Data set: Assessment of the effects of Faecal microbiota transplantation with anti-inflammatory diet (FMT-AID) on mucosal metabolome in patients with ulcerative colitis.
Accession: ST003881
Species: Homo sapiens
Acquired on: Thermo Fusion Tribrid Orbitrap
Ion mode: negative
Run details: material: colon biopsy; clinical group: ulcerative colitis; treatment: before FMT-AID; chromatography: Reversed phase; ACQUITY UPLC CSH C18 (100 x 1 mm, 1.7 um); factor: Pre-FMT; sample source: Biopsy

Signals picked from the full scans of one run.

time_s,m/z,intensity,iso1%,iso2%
464,135.0450,1.5e4,-,-
464,228.9941,1.2e4,-,-
464,438.9790,1.2e4,-,-
464,164.0716,9.5e3,-,-
464,145.9416,8.6e3,-,-
464,374.2089,8.2e3,-,-
464,68.9956,7.1e3,-,-
464,146.0246,6.5e3,-,-
464,264.0127,6.4e3,-,-
466,146.9232,3.9e4,-,-
466,144.0454,3.7e4,-,-
466,255.1352,3.0e4,-,-
466,342.2401,3.0e4,-,-
466,372.2143,1.4e4,-,-
466,391.1990,1.4e4,-,-
466,406.1986,1.3e4,-,-
466,221.0104,1.2e4,-,-
466,332.0414,9.7e3,-,-
466,202.0721,7.2e3,-,-
466,202.9610,6.9e3,-,-
468,195.0639,1.0e5,-,-
468,91.0130,3.9e4,-,-
468,189.0768,3.3e4,-,-
468,257.0345,2.5e4,-,-
468,703.8145,2.4e4,68,-
468,263.0514,2.4e4,-,-
468,321.1458,2.2e4,-,-
468,364.1880,2.2e4,-,-
468,111.0814,2.0e4,-,-
468,145.0504,1.7e4,-,-
468,279.1240,1.5e4,-,-
468,528.7110,1.4e4,-,-
468,136.8916,1.2e4,-,-
470,138.0195,9.0e4,-,-
470,622.7527,2.3e4,-,-
470,427.2565,2.3e4,-,-
470,625.3207,2.1e4,-,-
470,182.9886,1.9e4,-,-
470,773.3833,1.4e4,-,-
470,196.0251,1.2e4,-,-
470,299.9244,1.1e4,-,-
470,442.2674,1.1e4,-,-
470,132.9483,7.5e3,-,-
470,153.0031,6.8e3,-,-
472,322.1145,3.2e4,-,-
472,387.2251,3.1e4,-,-
472,157.0869,2.9e4,-,-
472,457.2670,1.9e4,-,-
472,334.1873,1.9e4,-,-
472,441.2357,1.7e4,-,-
472,340.1879,1.3e4,-,-
472,456.1781,1.1e4,-,-
472,114.0559,8.1e3,-,-
472,200.9863,7.9e3,-,-
472,166.9941,5.6e3,-,-
473,443.2878,6.3e4,-,-
473,227.1290,2.7e4,-,-
473,334.1775,2.0e4,-,-
473,112.9989,1.9e4,-,-
473,397.2458,1.5e4,-,-
473,112.9872,1.1e4,-,-
473,399.2614,9.3e3,-,-
473,159.0298,8.8e3,-,-
475,910.4903,5.8e4,43,-
475,364.1252,3.0e4,-,-
475,437.2770,1.6e4,-,-
475,222.0409,1.3e4,-,-
475,411.2617,1.1e4,-,-
475,91.2349,7.8e3,-,-
475,174.9605,7.8e3,-,-
475,266.0532,6.6e3,-,-
475,90.9081,6.0e3,-,-
475,252.9035,5.3e3,-,-
477,248.0930,3.4e4,-,-
477,470.2623,1.4e4,-,-
477,413.2771,1.2e4,-,-
477,742.3512,1.1e4,-,-
477,244.0651,9.5e3,-,-
479,815.9218,5.3e4,82,-
479,274.1121,3.0e4,-,-
479,722.3296,2.2e4,-,-
479,745.2951,1.4e4,-,-
479,269.0206,1.4e4,-,-
479,240.0569,7.3e3,-,-
480,236.0929,6.1e4,-,-
480,127.0763,5.2e4,-,-
480,239.0538,2.3e4,-,-
480,175.0975,2.2e4,-,-
480,502.2521,1.5e4,-,-
480,297.0363,1.2e4,-,-
480,330.9209,7.3e3,-,-
480,218.9635,6.3e3,-,-
482,227.0926,5.4e4,-,-
482,186.1135,4.9e4,-,-
482,168.0302,2.9e4,-,-
482,269.1033,2.7e4,-,-
482,229.1082,1.3e4,-,-
482,424.1550,1.1e4,-,-
482,181.0142,1.1e4,-,-
482,259.1189,9.1e3,-,-
482,305.1509,7.7e3,-,-
482,270.9710,7.3e3,-,-
482,137.0355,6.9e3,-,-
482,407.0070,6.9e3,-,-
482,215.1289,6.9e3,-,-
482,134.9217,5.6e3,-,-
484,237.0769,3.8e4,-,-
484,194.9059,2.5e4,-,-
484,177.0556,2.0e4,-,-
484,246.0625,7.2e3,-,-
484,117.9248,7.0e3,-,-
484,431.2300,6.4e3,-,-
484,203.0020,6.2e3,-,-
486,217.1082,4.7e4,-,-
486,163.0400,4.1e4,-,-
486,468.2466,3.2e4,-,-
486,385.1619,2.5e4,-,-
486,260.0567,9.6e3,-,-
486,576.8641,8.5e3,-,-
486,89.0258,8.5e3,-,-
486,213.9638,6.8e3,-,-
486,156.0301,6.6e3,-,-
486,237.0617,5.8e3,-,-
488,685.3534,2.6e4,-,-
488,317.1144,2.4e4,-,-
488,392.1829,1.6e4,-,-
488,413.2196,9.0e3,-,-
488,192.9935,7.9e3,-,-
488,138.9800,7.1e3,-,-
489,303.1386,7.3e4,-,-
489,360.1302,4.5e4,-,-
489,374.1758,2.5e4,-,-
489,200.1292,2.4e4,-,-
489,387.1662,2.1e4,-,-
489,487.2410,2.0e4,-,-
489,571.3465,1.6e4,-,-
489,198.0408,1.5e4,-,-
489,296.0325,1.3e4,-,-
489,539.1819,1.2e4,-,-
489,116.9145,8.0e3,-,-
489,240.0752,7.9e3,-,-
489,174.9306,6.2e3,-,-
491,90.9939,4.8e4,-,-
491,279.0422,3.5e4,-,-
491,184.0437,3.2e4,-,-
491,317.1243,2.5e4,-,-
491,659.7862,2.5e4,-,-
491,200.0928,2.4e4,-,-
491,369.2186,2.3e4,-,-
491,486.2572,2.2e4,-,-
491,220.0980,2.0e4,-,-
491,381.1161,1.7e4,-,-
491,509.1965,1.5e4,-,-
491,220.0617,6.9e3,-,-
491,100.9223,6.4e3,-,-
493,715.4002,9.5e4,39,-
493,173.5387,4.2e4,-,-
493,361.1506,1.9e4,-,-
493,268.9548,1.0e4,-,-
493,265.0719,8.9e3,-,-
493,173.1183,7.8e3,-,-
493,286.9699,6.6e3,-,-
495,569.3672,6.2e4,-,-
495,188.9863,2.6e4,-,-
495,204.9566,2.0e4,-,-
495,234.0773,1.3e4,-,-
495,183.0047,1.3e4,-,-
495,420.1602,1.0e4,-,-
495,100.9351,1.0e4,-,-
495,100.9444,5.6e3,-,-
496,243.0334,2.9e4,-,-
496,248.0778,5.8e3,-,-
498,278.0284,8.9e4,-,-
498,149.0607,6.5e4,-,-
498,390.9963,6.0e4,-,-
498,121.0657,4.9e4,-,-
498,241.1083,4.5e4,-,-
498,292.9762,4.3e4,-,-
498,397.0131,3.7e4,-,-
498,289.0388,3.7e4,-,-
498,251.0094,3.7e4,-,-
498,189.1133,3.3e4,-,-
498,207.0300,2.4e4,-,-
498,458.9837,2.4e4,-,-
498,319.1302,2.1e4,-,-
498,457.3036,1.9e4,-,-
498,465.0006,1.4e4,-,-
498,305.0646,1.2e4,-,-
498,112.0232,1.0e4,-,-
500,91.0128,4.7e4,-,-
500,376.1339,3.4e4,-,-
500,231.1239,3.0e4,-,-
500,193.0201,2.7e4,-,-
500,197.0819,2.7e4,-,-
500,359.1350,2.2e4,-,-
500,229.0119,7.9e3,-,-
502,422.1758,4.6e4,-,-
502,337.1230,3.4e4,-,-
502,432.1813,1.5e4,-,-
502,150.0018,1.4e4,-,-
